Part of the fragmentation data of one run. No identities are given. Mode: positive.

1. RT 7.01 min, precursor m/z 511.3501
126.0691 9
175.0992 7
181.0846 6
227.1851 9
254.2858 6
259.1553 6
261.1458 8
264.1648 8
264.2068 7
289.1734 13
297.2207 7
303.2004 8
315.2408 7
319.1744 7
327.2342 7
331.2366 7
341.2427 7
357.1703 8
357.2568 7
362.2338 8
397.2716 17
398.2704 6
402.2737 8
411.2984 7
416.2926 8
425.1579 6
436.2701 7
438.3081 7
445.8231 7
479.3221 13
491.3118 7
501.8415 8
508.3346 12
508.3772 14
509.3333 15
511.3477 100

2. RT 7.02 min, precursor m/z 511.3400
109.1097 18
111.0107 14
131.0394 19
205.0826 12
217.0974 15
221.0778 12
247.1274 12
249.1421 12
255.1365 15
256.1606 12
277.1384 13
289.1738 12
294.1293 13
299.1826 15
309.1133 13
315.2246 12
315.2846 17
329.2126 13
343.1982 13
348.1462 12
358.2086 14
359.2069 14
385.2321 16
386.3377 12
393.2018 13
397.2787 19
398.2793 30
404.7909 12
423.2979 14
456.3150 12
466.3471 12
493.3626 15
495.3571 13
496.3493 12
509.3327 19
511.3405 100

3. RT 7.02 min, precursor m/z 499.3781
114.9855 6
124.1159 6
199.0323 6
204.1466 5
229.1560 5
235.1047 5
261.1464 9
262.1546 5
265.1647 5
273.1929 5
275.1687 5
277.1715 6
290.1924 5
297.2143 5
297.2383 5
327.2234 5
327.2486 7
329.2138 7
341.2518 12
343.2368 6
345.2343 6
355.2670 11
366.2888 5
381.2759 5
411.2938 6
413.2625 4
413.3132 5
422.3123 5
439.3206 7
465.3361 8
466.3772 5
486.2754 6
495.3394 7
496.3537 4
497.3638 100
499.3767 9

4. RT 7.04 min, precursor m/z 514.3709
123.0413 32
175.0045 23
227.9142 34
243.1413 30
245.1677 23
261.1540 33
277.1483 29
279.2849 27
283.1741 50
290.1823 21
297.2203 35
300.1637 24
304.1987 26
307.2034 29
330.2166 28
331.2258 24
340.2347 23
353.1258 24
356.1810 41
357.2343 23
371.2296 29
380.2823 28
381.2993 29
388.2009 40
397.2947 29
399.2959 38
409.2747 24
421.2829 26
425.1086 27
495.3483 25
496.3360 26
506.5981 25
511.0489 34
511.3398 86
512.3627 48
514.3652 100

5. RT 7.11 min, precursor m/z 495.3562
122.1054 54
135.1167 58
164.1785 34
175.1571 63
207.1014 41
217.1297 39
238.1766 48
259.1714 39
274.1992 45
279.1586 62
297.2075 51
313.2571 46
314.2542 45
327.2054 65
327.2306 66
327.2558 37
331.2271 49
341.2444 76
343.2204 41
355.2783 42
356.2012 54
356.2575 59
357.2380 51
381.2769 61
413.3070 55
414.3307 62
415.3192 45
463.3495 35
465.3380 93
466.2612 42
466.3419 51
477.3036 52
479.3497 100
480.3547 100
481.3666 39
493.3135 59

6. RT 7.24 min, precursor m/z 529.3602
123.0414 5
217.1225 4
221.1173 4
259.1352 12
297.2255 35
298.2255 7
299.2148 4
313.2166 6
313.2607 4
321.3493 5
339.2348 11
353.2521 6
354.2525 4
355.2478 4
365.2548 4
367.2546 5
371.2681 6
385.2464 10
387.2525 7
397.2787 100
398.2798 20
399.2741 5
411.2921 10
412.3017 4
413.2656 8
426.3111 4
437.3179 5
439.2856 20
440.2989 5
453.3052 9
455.3203 24
480.3590 4
483.3525 6
511.3520 6
513.3627 7
529.3569 27

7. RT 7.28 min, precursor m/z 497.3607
123.0413 5
166.0930 4
193.1167 4
207.1071 5
229.1951 4
232.0102 5
233.1568 5
234.1206 5
241.1542 4
254.2509 5
259.1661 6
261.1440 7
263.1604 5
274.0642 5
274.1827 5
287.1948 5
289.2072 4
301.1812 6
315.1999 6
329.2089 5
329.2486 4
353.2604 4
355.2670 4
356.2687 5
369.2525 6
381.2869 9
395.3068 4
399.2939 6
413.3151 5
440.3259 5
447.9297 5
465.3426 4
469.3415 6
494.2776 5
495.3438 10
497.3658 100

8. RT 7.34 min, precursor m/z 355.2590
182.1622 64
192.8459 66
199.1473 50
213.0603 81
237.1065 52
242.2025 69
250.7993 100
271.1971 52
282.2878 67
304.1120 85
314.2930 64
319.1566 69
340.2714 57
352.3488 81
353.3423 67
353.3838 60

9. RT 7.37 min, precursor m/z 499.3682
169.9292 5
207.0442 6
207.1058 7
229.1319 5
232.0375 6
241.2098 6
243.1351 4
248.0570 5
249.1546 6
260.1714 6
261.1508 5
275.1690 5
319.1673 7
322.3520 5
326.6983 6
329.2162 5
330.1190 4
341.2467 12
343.2314 5
344.2248 6
345.2426 5
355.2708 6
356.2667 5
365.2790 4
395.2673 5
397.2708 5
398.2784 5
407.2878 6
465.3426 6
465.3769 4
466.3493 10
474.5396 5
479.3539 8
496.3138 4
497.3665 100
499.3615 6

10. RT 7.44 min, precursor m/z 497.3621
84.9534 7
195.1092 10
207.1063 11
217.1209 8
259.1617 8
265.1712 13
273.1923 7
285.1994 8
297.2143 7
300.7947 7
301.1846 7
313.2219 9
313.2677 8
334.1208 9
341.2570 11
343.2312 10
345.2390 9
346.1931 8
355.2641 8
365.2942 9
366.2795 9
379.3055 8
395.3029 9
407.2821 8
411.2864 8
413.3151 9
421.3087 18
423.3225 9
439.3498 8
449.3368 8
465.3347 25
466.3428 8
477.3254 8
479.3413 8
495.3427 27
497.3653 100

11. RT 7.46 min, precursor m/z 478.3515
109.1076 47
176.1800 52
187.1543 51
200.1563 46
203.1814 49
205.1567 44
215.1824 56
232.1951 45
242.1561 45
242.1994 43
245.7660 44
260.2419 46
281.1227 51
283.2444 60
289.2208 49
299.2837 66
328.2172 72
329.1295 38
343.2572 40
365.2711 52
371.3139 53
381.3226 39
385.3180 41
386.3338 38
397.3619 45
399.3190 67
402.3179 44
421.3496 54
422.3614 49
423.4207 53
441.3777 57
457.3807 100
475.0640 41
475.3899 59
476.3447 53
476.3739 43

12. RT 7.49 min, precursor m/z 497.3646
195.1033 4
196.1051 3
201.1368 3
207.1012 4
217.1297 3
221.1961 3
256.2274 3
257.1867 4
260.1772 3
261.1465 3
263.1797 3
271.2069 3
273.1758 3
275.1736 3
277.1483 3
277.1847 3
289.1857 4
290.1789 3
298.2302 3
301.1826 4
341.2469 10
343.2256 6
355.2620 3
365.3018 3
399.3031 5
411.2998 3
413.3149 5
415.3232 4
425.3014 3
439.3206 4
449.3469 4
465.3384 6
479.3529 8
480.3630 7
495.3493 12
497.3709 100

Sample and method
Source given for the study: Homo sapiens
Mass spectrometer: maXis
Title: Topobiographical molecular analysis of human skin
